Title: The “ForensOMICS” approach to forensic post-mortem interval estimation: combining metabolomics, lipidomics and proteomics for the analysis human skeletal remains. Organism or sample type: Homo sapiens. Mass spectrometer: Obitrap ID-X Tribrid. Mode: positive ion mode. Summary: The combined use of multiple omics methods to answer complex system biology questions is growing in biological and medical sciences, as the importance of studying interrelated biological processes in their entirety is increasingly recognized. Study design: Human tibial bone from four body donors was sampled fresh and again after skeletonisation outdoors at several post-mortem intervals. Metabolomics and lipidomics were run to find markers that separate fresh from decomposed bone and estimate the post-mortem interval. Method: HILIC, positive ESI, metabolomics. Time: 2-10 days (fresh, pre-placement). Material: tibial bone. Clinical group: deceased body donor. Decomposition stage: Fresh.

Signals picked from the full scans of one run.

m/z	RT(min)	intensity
269.1852	2.18	1.7e5
349.1991	2.18	1.7e5
559.0556	2.18	1.6e5
369.2260	2.18	1.2e5
461.2901	2.18	1.0e5
610.5745	2.18	9.9e4
351.2144	2.19	4.2e5
195.1373	2.19	4.1e5
807.5530	2.19	3.4e5
277.2152	2.19	3.0e5
683.4687	2.19	3.0e5
688.4823	2.19	2.9e5
564.3571	2.19	2.7e5
644.4562	2.19	2.7e5
155.1061	2.19	2.7e5
173.1166	2.19	2.5e5
433.2806	2.19	2.3e5
395.3046	2.19	2.2e5
544.7137	2.19	2.1e5
483.3027	2.19	2.0e5
391.2090	2.19	1.9e5
328.1857	2.19	1.9e5
992.7425	2.19	1.8e5
829.5661	2.19	1.8e5
937.6499	2.19	1.7e5
367.2097	2.19	1.7e5
631.1078	2.19	1.6e5
621.3907	2.19	1.6e5
346.2578	2.19	1.6e5
407.2034	2.19	1.5e5
616.0942	2.19	1.5e5
363.2020	2.19	1.5e5
330.2631	2.19	1.4e5
213.1478	2.19	1.4e5
100.2356	2.19	1.4e5
638.1157	2.19	1.4e5
100.2376	2.19	1.4e5
922.6357	2.19	1.3e5
102.6819	2.19	1.2e5
861.6672	2.19	1.2e5
